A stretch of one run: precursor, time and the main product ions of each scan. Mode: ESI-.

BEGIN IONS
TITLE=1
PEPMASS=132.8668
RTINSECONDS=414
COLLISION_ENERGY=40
99.9247 18
100.9327 17
115.9197 100
116.9201 14
132.8667 33
END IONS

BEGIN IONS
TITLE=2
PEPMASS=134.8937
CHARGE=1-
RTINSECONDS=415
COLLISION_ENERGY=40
61.9873 1
99.9247 4
134.8937 100
END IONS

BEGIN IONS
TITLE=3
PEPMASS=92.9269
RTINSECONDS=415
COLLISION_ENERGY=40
92.9269 100
92.9473 2
END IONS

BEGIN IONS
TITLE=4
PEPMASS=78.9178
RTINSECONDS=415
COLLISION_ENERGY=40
78.9177 100
78.9391 1
END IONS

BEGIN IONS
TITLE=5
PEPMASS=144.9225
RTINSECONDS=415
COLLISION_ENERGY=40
61.9873 100
END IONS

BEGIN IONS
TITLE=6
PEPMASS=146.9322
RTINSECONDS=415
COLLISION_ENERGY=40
61.9873 100
END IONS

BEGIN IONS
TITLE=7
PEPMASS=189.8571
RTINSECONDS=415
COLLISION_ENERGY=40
61.9872 25
143.8645 100
145.8616 14
148.0432 4
161.8740 11
189.8570 11
END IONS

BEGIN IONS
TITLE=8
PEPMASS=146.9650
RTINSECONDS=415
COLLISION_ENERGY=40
61.9873 100
END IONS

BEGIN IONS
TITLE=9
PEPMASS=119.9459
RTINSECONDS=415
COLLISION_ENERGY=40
61.9873 100
119.9461 3
END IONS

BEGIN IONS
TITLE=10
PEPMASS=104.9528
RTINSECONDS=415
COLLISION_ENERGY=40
70.9967 97
80.0915 100
84.8703 80
101.9089 93
END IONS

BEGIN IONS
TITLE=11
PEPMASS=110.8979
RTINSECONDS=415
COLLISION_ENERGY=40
68.9946 75
91.7553 22
96.4956 24
110.8986 100
END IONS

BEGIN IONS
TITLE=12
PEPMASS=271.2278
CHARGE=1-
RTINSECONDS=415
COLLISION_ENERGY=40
53.0484 3
61.9870 5
65.8906 3
92.9270 30
94.9240 73
96.9209 18
152.8824 15
154.8804 9
161.8160 3
210.8419 4
212.8396 9
217.0265 4
223.2053 3
225.2212 49
226.2240 7
271.2278 100
END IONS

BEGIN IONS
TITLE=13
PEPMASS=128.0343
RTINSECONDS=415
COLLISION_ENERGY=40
61.9872 100
76.2813 4
80.1539 4
128.0340 33
END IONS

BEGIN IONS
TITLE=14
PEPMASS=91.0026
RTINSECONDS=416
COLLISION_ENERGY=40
53.0948 100
END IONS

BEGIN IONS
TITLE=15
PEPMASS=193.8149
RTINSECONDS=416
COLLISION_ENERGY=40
158.8458 10
160.8413 100
193.8153 4
END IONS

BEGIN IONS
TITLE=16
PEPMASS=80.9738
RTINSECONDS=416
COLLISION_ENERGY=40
80.9157 100
80.9377 1
END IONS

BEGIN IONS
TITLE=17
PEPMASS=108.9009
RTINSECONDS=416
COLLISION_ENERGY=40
55.1779 15
108.9011 100
END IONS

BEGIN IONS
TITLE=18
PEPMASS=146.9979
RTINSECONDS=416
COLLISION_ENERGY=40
61.9872 100
END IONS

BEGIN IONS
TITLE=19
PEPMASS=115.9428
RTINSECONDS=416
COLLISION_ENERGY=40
99.9247 100
100.9249 11
END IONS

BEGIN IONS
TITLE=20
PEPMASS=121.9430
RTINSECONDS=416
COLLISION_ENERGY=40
61.9873 100
121.9436 5
END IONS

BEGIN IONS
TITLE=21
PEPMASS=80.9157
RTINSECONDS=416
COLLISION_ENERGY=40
80.9157 100
80.9383 1
END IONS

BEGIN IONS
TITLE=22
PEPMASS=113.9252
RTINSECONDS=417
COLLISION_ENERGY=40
97.9301 10
99.9247 100
113.9252 35
END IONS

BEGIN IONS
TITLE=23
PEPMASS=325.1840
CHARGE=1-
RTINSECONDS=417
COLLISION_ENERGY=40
61.9872 11
92.9268 18
94.9241 3
119.0487 2
119.9456 9
121.9431 4
146.9649 2
183.0115 41
183.0490 2
184.0172 8
213.8650 2
213.9041 3
266.8009 3
268.8004 2
303.0720 4
303.1391 2
325.1845 100
END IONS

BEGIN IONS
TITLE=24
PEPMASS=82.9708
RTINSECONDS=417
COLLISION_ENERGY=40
59.1039 80
61.1675 95
68.5057 100
END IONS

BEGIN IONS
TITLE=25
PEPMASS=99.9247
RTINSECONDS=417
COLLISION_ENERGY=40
83.9298 1
99.9246 100
END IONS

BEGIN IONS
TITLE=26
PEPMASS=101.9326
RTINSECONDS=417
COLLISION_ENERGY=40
74.9606 7
101.9342 100
END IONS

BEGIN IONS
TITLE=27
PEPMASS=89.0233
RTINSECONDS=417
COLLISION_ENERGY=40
74.8288 2
87.0070 3
89.0233 100
END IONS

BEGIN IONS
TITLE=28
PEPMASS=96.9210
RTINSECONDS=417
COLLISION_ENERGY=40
52.1117 6
56.6749 5
76.1997 5
78.9579 18
80.1535 6
96.9212 100
END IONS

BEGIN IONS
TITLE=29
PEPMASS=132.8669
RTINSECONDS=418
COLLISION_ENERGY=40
99.9247 18
100.9327 16
115.9197 100
116.9198 13
132.8670 34
END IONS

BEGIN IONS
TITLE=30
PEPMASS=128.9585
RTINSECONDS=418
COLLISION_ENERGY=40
61.9872 100
98.9384 5
113.9251 27
114.8998 3
END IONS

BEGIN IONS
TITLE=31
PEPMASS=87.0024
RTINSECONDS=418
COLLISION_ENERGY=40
50.8182 2
87.0023 100
END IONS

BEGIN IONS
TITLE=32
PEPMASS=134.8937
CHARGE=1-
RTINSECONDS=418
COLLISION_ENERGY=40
61.9873 1
99.9246 4
134.8937 100
END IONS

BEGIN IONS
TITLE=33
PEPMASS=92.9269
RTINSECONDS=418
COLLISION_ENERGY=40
89.8945 1
92.9269 100
END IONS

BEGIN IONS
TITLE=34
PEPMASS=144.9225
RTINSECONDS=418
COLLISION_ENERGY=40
61.9872 100
END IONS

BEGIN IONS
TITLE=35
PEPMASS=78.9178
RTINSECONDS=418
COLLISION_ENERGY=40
78.9177 100
END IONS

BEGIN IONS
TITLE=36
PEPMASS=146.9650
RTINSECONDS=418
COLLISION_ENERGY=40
61.9873 100
END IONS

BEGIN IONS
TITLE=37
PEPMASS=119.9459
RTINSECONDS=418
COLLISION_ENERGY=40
61.9873 100
119.9459 3
END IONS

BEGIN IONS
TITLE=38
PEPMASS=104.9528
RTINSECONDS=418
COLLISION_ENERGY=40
57.0500 76
61.9875 100
63.0636 72
64.0154 81
77.0579 71
80.0133 74
96.9152 67
END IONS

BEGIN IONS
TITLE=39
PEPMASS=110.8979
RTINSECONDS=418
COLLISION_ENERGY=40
62.0322 21
68.9945 77
75.0493 23
79.1133 18
103.9189 20
110.8986 100
END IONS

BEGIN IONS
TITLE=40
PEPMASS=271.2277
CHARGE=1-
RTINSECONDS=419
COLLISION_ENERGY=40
61.9876 6
92.9265 37
94.9240 83
96.9213 20
121.9420 4
152.8825 15
154.8793 11
212.8386 7
225.2221 55
226.2252 9
271.2274 100
END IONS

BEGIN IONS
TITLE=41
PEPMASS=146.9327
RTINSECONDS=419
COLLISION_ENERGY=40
61.9873 100
END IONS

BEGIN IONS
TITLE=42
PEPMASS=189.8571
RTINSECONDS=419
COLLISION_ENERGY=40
61.9873 26
99.9257 3
115.9192 5
132.9232 5
143.8646 100
145.8609 15
161.8751 14
189.8578 11
END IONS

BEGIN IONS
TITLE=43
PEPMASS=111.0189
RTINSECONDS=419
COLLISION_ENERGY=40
52.6893 22
68.9948 100
111.0190 98
END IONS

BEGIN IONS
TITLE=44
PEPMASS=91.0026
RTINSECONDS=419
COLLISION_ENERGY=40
62.6747 98
75.1594 100
END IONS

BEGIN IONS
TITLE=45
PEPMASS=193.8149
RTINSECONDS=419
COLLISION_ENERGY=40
158.8458 10
160.8412 100
193.8150 4
END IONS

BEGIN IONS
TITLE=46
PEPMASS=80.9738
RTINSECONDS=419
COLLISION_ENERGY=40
80.8941 1
80.9158 100
80.9386 1
END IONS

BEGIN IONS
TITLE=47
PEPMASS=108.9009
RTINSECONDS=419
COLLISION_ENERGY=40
70.0518 13
108.9008 100
END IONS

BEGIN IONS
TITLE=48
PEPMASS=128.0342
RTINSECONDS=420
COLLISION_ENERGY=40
61.9873 100
128.0343 28
END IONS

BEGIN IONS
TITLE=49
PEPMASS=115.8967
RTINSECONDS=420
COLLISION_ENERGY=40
99.9247 100
100.9248 12
END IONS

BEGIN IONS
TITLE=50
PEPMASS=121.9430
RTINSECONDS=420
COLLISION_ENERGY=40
61.9872 100
121.9433 5
END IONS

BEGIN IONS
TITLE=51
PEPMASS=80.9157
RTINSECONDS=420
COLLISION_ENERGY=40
80.9157 100
END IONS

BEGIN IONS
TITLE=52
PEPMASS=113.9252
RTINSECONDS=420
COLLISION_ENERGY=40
97.9300 10
99.9246 100
113.9251 34
END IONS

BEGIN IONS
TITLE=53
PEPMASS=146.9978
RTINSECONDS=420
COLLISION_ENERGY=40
61.9872 100
END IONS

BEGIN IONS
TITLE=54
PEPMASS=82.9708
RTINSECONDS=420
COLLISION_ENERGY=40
80.1189 100
END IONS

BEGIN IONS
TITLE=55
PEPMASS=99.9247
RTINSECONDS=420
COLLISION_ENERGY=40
99.8960 1
99.9247 100
99.9481 2
END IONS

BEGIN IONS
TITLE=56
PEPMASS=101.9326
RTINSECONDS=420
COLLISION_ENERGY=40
57.0334 6
74.9604 7
101.9344 100
END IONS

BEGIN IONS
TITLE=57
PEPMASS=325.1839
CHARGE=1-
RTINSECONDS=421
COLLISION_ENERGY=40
53.9933 2
61.9871 8
80.0722 2
92.9268 18
94.9233 3
119.9460 10
121.9434 4
146.9659 3
183.0116 37
184.0167 7
266.8082 2
325.1838 100
END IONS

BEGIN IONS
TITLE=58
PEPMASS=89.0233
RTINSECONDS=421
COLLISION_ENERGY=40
53.0197 2
53.0270 2
57.0484 2
57.9953 2
60.9277 2
66.9105 2
71.0134 2
81.8916 2
82.9927 2
87.0062 2
89.0233 100
END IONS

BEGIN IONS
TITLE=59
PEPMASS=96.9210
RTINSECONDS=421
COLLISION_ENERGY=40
78.9582 18
80.1086 6
96.9210 100
END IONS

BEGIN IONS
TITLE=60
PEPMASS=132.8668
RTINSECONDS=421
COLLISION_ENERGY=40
99.9247 20
100.9327 17
115.9196 100
116.9200 15
132.8668 31
END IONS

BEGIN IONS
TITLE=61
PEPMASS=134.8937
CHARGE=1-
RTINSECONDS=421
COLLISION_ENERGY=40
61.9873 1
99.9246 4
134.8937 100
END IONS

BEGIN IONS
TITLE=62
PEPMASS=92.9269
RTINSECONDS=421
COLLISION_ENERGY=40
92.9269 100
92.9473 2
END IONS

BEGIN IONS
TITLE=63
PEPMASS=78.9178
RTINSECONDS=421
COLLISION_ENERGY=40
78.8962 1
78.9178 100
78.9390 1
END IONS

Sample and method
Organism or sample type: Homo sapiens
Instrument: Thermo Q Exactive HF-X Orbitrap
Run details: method: negative ion mode; genotype: non-targeting control shRNA; material: gastric cancer cells; strain: SNU-668 Erastin-resistant; treatment: Control; chromatography: Reversed phase; ACQUITY UPLC HSS T3 (100 x 2.1 mm, 1.8 µm)
Study: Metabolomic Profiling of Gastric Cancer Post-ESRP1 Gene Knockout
